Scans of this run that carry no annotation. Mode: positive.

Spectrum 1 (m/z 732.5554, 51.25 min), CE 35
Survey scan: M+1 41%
Major: [570.445]
Moderate: [478.344; 496.331; 552.477]
Minor: [450.403; 476.462; 504.552; 527.257; 534.421; 535.436; 591.458; 634.724; 662.129; 713.398]

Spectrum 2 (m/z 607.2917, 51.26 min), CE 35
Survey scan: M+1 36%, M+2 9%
Major: [547.283]
Moderate: [548.234]
Minor: [575.277; 579.202]

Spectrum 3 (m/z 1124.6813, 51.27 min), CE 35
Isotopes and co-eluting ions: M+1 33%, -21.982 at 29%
Major: [1066.558]
Moderate: [1065.585; 1106.581]
Minor: [863.384; 864.536; 949.508; 994.570; 995.567; 1037.596; 1038.645; 1062.552; 1067.630; 1096.590; 1105.539]

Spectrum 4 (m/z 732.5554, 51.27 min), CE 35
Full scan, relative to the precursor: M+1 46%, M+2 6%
Major: [570.287]
Moderate: [552.425]
Minor: [450.345; 468.143; 476.448; 478.481; 496.357; 504.466; 533.893; 549.370; 590.289; 591.486; 603.339; 615.786]

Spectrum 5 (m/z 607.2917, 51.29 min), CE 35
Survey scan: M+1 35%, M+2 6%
Major: [547.296]
Moderate: [548.218]
Minor: [473.303; 575.265; 579.309]

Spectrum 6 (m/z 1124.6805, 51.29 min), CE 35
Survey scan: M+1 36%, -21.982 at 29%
Major: [1066.562]
Moderate: [1065.589; 1106.615]
Minor: [863.636; 864.499; 994.552; 995.551; 1037.519; 1038.596; 1067.568; 1096.584; 1105.594]

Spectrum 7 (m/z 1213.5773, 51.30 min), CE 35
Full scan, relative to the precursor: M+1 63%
Major: [773.707; 1197.728]

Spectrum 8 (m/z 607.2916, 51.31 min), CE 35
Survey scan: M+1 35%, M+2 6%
Major: [547.292]
Moderate: [548.270]
Minor: [575.196; 579.287]

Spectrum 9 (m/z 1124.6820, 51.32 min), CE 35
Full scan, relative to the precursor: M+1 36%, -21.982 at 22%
Major: [1066.563]
Moderate: [1065.599; 1106.588]
Minor: [864.525; 949.602; 994.518; 995.559; 1038.552; 1067.657; 1096.600; 1105.586]

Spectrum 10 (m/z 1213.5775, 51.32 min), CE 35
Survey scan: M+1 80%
Major: [554.218; 958.494]
Moderate: [1128.772]

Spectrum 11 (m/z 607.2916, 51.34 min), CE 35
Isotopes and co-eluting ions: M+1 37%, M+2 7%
Major: [547.249]
Moderate: [548.259]
Minor: [575.219; 579.295]

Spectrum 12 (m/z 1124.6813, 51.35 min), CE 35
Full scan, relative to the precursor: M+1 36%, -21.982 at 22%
Major: [1065.565; 1066.580]
Moderate: [1105.595; 1106.596]
Minor: [863.530; 864.481; 898.577; 994.561; 995.547; 1037.614; 1038.610; 1067.613; 1095.557; 1096.560]

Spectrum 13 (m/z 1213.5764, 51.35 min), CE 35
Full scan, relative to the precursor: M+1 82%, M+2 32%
Major: [952.108; 1092.228]
Moderate: [1111.781]

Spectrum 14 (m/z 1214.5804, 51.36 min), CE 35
Major: [573.324]
Moderate: [531.627; 580.605]

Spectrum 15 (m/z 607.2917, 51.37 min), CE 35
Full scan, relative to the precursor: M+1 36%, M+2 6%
Major: [547.274]
Moderate: [548.238]
Minor: [575.271; 579.252]

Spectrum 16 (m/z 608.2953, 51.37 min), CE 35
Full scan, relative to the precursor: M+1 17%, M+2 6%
Major: [547.238]
Moderate: [548.288]
Minor: [549.243; 575.314; 576.285; 579.299]

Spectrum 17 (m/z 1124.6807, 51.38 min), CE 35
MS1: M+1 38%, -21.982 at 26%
Major: [1065.488; 1066.548]
Moderate: [1105.568; 1106.573]
Minor: [863.424; 864.447; 949.627; 994.494; 995.517; 1037.610; 1038.618; 1067.566; 1095.509; 1096.547]

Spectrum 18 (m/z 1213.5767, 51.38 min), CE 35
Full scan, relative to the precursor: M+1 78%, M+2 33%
Major: [1025.529; 1026.754]

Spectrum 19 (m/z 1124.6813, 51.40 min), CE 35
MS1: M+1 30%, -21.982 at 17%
Major: [1066.552]
Moderate: [1065.567; 1106.592]
Minor: [864.459; 994.640; 995.584; 1038.593; 1067.589; 1096.563; 1105.652]

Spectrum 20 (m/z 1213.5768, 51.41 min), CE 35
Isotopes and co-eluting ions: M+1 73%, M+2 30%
Major: [1109.808]

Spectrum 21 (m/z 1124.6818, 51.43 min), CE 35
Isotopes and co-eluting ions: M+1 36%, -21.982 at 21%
Major: [1065.566; 1066.572]
Moderate: [1105.606; 1106.595]
Minor: [863.458; 864.402; 994.566; 995.541; 1037.539; 1038.549; 1062.645; 1067.595; 1095.563; 1096.636]

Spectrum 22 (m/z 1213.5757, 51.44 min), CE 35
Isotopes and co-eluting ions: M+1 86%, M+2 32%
Major: [724.541; 1155.418]

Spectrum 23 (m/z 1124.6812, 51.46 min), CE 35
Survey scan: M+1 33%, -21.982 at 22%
Major: [1066.562]
Moderate: [1065.666; 1106.575]
Minor: [863.485; 864.461; 949.600; 994.665; 995.533; 1038.537; 1062.707; 1067.633; 1096.541; 1105.702; 1107.613]

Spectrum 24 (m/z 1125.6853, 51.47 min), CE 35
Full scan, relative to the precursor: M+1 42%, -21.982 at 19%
Major: [1066.614; 1067.571]
Moderate: [1106.569; 1107.614]
Minor: [864.479; 865.479; 995.715; 996.596; 1038.549; 1039.584; 1065.792; 1068.600; 1096.585; 1097.546]

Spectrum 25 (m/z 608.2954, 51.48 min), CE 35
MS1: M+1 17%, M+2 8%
Major: [547.260]
Moderate: [548.274]
Minor: [549.307; 575.230; 576.300; 579.277]

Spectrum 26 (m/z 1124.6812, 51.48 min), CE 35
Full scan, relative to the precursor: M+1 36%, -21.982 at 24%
Major: [1066.543]
Moderate: [1065.520; 1106.626]
Minor: [863.475; 864.527; 994.634; 995.543; 1037.517; 1038.580; 1067.551; 1095.758; 1096.677; 1105.710]

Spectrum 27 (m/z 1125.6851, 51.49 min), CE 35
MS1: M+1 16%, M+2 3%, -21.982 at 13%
Major: [1066.630; 1067.566]
Moderate: [1065.974; 1106.541; 1107.545]
Minor: [864.516; 865.483; 995.536; 996.522; 1038.536; 1039.630; 1068.652; 1096.559; 1097.606]

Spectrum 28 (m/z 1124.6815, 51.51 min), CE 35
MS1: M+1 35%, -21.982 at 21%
Major: [1065.697; 1066.617]
Moderate: [1106.598]
Minor: [863.479; 864.476; 949.552; 994.538; 995.551; 1037.536; 1038.770; 1067.625; 1095.613; 1096.671; 1105.597]

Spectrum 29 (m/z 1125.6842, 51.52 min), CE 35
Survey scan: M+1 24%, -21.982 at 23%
Major: [1066.625; 1067.551]
Moderate: [1106.610; 1107.602]
Minor: [864.439; 949.655; 995.514; 996.557; 1038.583; 1039.563; 1065.659; 1068.620; 1096.636; 1097.710]

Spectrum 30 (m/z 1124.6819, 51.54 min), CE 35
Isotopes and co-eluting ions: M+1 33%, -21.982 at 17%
Major: [1066.533]
Moderate: [1065.538; 1106.591]
Minor: [863.426; 864.504; 949.512; 994.504; 995.555; 1037.604; 1038.549; 1062.628; 1067.545; 1096.573; 1105.593]

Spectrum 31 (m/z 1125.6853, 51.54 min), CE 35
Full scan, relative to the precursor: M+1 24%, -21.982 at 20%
Major: [1066.540; 1067.571]
Moderate: [1107.633]
Minor: [864.527; 865.540; 995.589; 996.555; 1038.773; 1039.615; 1068.675; 1096.822; 1097.656; 1106.615]

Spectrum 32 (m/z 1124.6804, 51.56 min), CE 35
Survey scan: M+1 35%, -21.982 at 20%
Major: [1065.576; 1066.563]
Moderate: [1105.576; 1106.589]
Minor: [863.518; 864.455; 899.460; 948.715; 994.553; 995.576; 1037.633; 1038.597; 1067.512; 1096.685]

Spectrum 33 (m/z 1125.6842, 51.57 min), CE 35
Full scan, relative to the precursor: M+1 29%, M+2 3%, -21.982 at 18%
Major: [1067.613]
Moderate: [1066.794; 1107.485]
Minor: [864.467; 865.507; 900.553; 995.582; 996.645; 1038.711; 1039.613; 1063.631; 1065.702; 1068.511; 1097.661]

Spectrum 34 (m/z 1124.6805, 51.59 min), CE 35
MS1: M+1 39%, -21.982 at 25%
Major: [1066.557]
Moderate: [1065.575; 1106.569]
Minor: [863.566; 864.474; 949.562; 994.544; 995.590; 1037.554; 1038.622; 1067.628; 1096.567; 1105.549]

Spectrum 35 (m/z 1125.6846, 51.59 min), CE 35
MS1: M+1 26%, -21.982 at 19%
Major: [1067.621]
Moderate: [1066.850; 1107.619]
Minor: [865.369; 950.640; 995.670; 996.555; 1038.794; 1039.592; 1068.611; 1097.583; 1106.639]

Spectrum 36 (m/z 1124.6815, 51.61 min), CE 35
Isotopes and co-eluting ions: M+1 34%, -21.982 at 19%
Major: [1066.540]
Moderate: [1065.528; 1106.569]
Minor: [864.393; 994.498; 995.517; 1037.508; 1038.598; 1067.647; 1096.585; 1105.634; 1107.539]

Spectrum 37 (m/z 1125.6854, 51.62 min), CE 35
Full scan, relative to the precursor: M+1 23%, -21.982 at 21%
Major: [1066.556; 1067.527]
Moderate: [1107.557]
Minor: [864.508; 865.467; 995.543; 996.513; 1038.538; 1039.542; 1063.576; 1065.586; 1068.618; 1097.618; 1106.586]

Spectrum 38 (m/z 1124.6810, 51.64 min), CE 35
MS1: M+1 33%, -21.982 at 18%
Major: [1066.540]
Moderate: [1065.539; 1106.576]
Minor: [863.331; 864.404; 994.532; 995.518; 1037.546; 1038.572; 1067.637; 1096.680; 1105.584]

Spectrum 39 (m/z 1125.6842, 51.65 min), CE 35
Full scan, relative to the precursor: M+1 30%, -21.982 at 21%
Major: [1066.666; 1067.570]
Moderate: [1106.524; 1107.608]
Minor: [864.566; 865.543; 995.552; 996.580; 1038.560; 1039.622; 1065.971; 1068.549; 1096.517; 1097.501]

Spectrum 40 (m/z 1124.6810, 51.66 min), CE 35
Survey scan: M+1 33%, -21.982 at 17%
Major: [1065.543; 1066.564]
Moderate: [1105.562; 1106.574]
Minor: [863.442; 864.434; 948.665; 994.496; 995.555; 1037.533; 1038.586; 1067.568; 1095.560; 1096.550]

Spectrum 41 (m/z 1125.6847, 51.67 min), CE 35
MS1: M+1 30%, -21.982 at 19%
Major: [1067.540]
Moderate: [1066.579; 1107.592]
Minor: [864.459; 865.527; 995.555; 996.449; 1038.582; 1039.605; 1065.864; 1068.702; 1097.613; 1106.568]

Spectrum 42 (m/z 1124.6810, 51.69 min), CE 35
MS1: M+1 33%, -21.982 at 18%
Major: [1065.593; 1066.570]
Moderate: [1105.554; 1106.588]
Minor: [863.385; 864.492; 994.606; 995.583; 1037.561; 1038.604; 1067.646; 1095.551; 1096.659]

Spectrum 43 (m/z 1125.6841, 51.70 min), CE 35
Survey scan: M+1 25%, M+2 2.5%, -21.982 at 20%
Major: [1066.540; 1067.573]
Moderate: [1106.602; 1107.641]
Minor: [864.588; 865.482; 949.635; 995.573; 996.558; 1038.573; 1039.581; 1068.578; 1096.587; 1097.594]

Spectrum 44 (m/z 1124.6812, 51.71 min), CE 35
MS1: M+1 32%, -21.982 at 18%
Major: [1065.551; 1066.581]
Moderate: [1105.523; 1106.559]
Minor: [863.539; 864.438; 949.512; 994.526; 995.547; 1037.603; 1038.576; 1067.541; 1095.605; 1096.589]

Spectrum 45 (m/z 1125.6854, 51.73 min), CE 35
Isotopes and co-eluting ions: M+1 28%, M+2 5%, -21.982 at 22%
Major: [1066.502; 1067.539]
Moderate: [1107.634]
Minor: [864.434; 865.485; 950.596; 995.529; 996.540; 1038.573; 1039.606; 1063.693; 1068.612; 1097.640; 1106.575]

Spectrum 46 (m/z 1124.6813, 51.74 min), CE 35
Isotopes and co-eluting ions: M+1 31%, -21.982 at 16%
Major: [1065.580; 1066.563]
Moderate: [1105.531; 1106.520]
Minor: [863.384; 864.424; 949.548; 994.431; 995.551; 1037.574; 1038.603; 1067.647; 1095.598; 1096.627]

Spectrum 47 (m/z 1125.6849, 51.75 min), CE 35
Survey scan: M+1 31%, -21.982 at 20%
Major: [1066.715; 1067.585]
Moderate: [1065.977; 1106.550; 1107.582]
Minor: [864.448; 865.464; 995.519; 996.530; 1038.551; 1039.575; 1068.474; 1096.835; 1097.620]

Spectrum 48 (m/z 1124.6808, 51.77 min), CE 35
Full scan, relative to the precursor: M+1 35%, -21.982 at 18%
Major: [1065.542; 1066.576]
Moderate: [1105.566; 1106.571]
Minor: [863.462; 864.422; 949.708; 994.571; 995.569; 1037.581; 1038.563; 1067.618; 1095.516; 1096.596]

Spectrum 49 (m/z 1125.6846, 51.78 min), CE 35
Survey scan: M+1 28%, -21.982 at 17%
Major: [1067.561]
Moderate: [1066.734; 1107.551]
Minor: [865.337; 995.737; 996.569; 1038.640; 1039.623; 1063.498; 1065.907; 1068.532; 1097.545; 1106.501]

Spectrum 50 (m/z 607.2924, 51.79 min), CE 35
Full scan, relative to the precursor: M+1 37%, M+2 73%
Major: [547.298]
Moderate: [548.288]
Minor: [395.390; 473.336; 575.263; 579.319]

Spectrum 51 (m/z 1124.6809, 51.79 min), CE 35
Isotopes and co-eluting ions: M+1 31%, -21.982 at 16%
Major: [1066.520]
Moderate: [1065.493; 1106.601]
Minor: [863.494; 864.489; 994.673; 995.520; 1038.597; 1067.651; 1096.531; 1105.690; 1107.671]

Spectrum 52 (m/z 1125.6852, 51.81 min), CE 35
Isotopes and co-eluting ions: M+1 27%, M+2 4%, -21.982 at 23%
Major: [1066.813; 1067.630]
Moderate: [1066.022; 1106.584; 1107.608]
Minor: [864.485; 865.477; 950.635; 995.563; 996.575; 1038.580; 1039.625; 1068.472; 1097.589]

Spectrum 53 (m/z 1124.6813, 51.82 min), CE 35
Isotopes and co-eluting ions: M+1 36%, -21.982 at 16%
Major: [1066.568]
Moderate: [1065.669; 1106.555]
Minor: [863.592; 864.502; 899.611; 949.584; 994.688; 995.532; 1038.561; 1067.460; 1096.551; 1105.667; 1107.580]

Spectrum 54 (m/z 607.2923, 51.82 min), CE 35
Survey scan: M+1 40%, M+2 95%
Major: [547.284]
Minor: [395.153; 548.247; 575.256; 579.259]

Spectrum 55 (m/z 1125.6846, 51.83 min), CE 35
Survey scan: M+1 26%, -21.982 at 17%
Major: [1066.496; 1067.537]
Moderate: [1107.581]
Minor: [864.495; 865.557; 995.535; 996.524; 1038.569; 1039.574; 1068.580; 1097.552; 1106.515]

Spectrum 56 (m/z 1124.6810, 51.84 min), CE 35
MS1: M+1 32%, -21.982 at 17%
Major: [1065.718; 1066.621]
Moderate: [1106.612]
Minor: [863.448; 864.483; 949.545; 994.547; 995.572; 1037.466; 1038.506; 1062.670; 1067.672; 1096.542; 1105.600]

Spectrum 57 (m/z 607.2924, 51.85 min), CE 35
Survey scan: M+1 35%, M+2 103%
Major: [547.237]
Moderate: [548.281]
Minor: [395.285; 575.252; 579.235]

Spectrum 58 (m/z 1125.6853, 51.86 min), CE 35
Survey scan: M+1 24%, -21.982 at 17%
Major: [1067.532]
Moderate: [1066.441; 1107.598]
Minor: [864.512; 865.488; 950.635; 995.519; 996.492; 1039.596; 1068.659; 1097.591; 1106.749]

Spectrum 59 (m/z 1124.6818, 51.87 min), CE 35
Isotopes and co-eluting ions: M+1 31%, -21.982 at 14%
Major: [1066.560]
Moderate: [1065.592; 1106.601]
Minor: [863.369; 864.430; 949.526; 994.609; 995.553; 1037.564; 1038.521; 1067.560; 1095.617; 1096.562; 1105.616]

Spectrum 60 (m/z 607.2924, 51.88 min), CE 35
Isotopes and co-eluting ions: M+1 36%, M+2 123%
Major: [547.268]
Moderate: [548.257]
Minor: [395.193; 575.297; 579.272]

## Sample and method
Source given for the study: Spinacia oleracea
Instrument: LTQ-FT (Thermo Fisher Scientific)
Sample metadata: tissue: leaf; organism: Spinacia oleracea; treatment: UV cut film
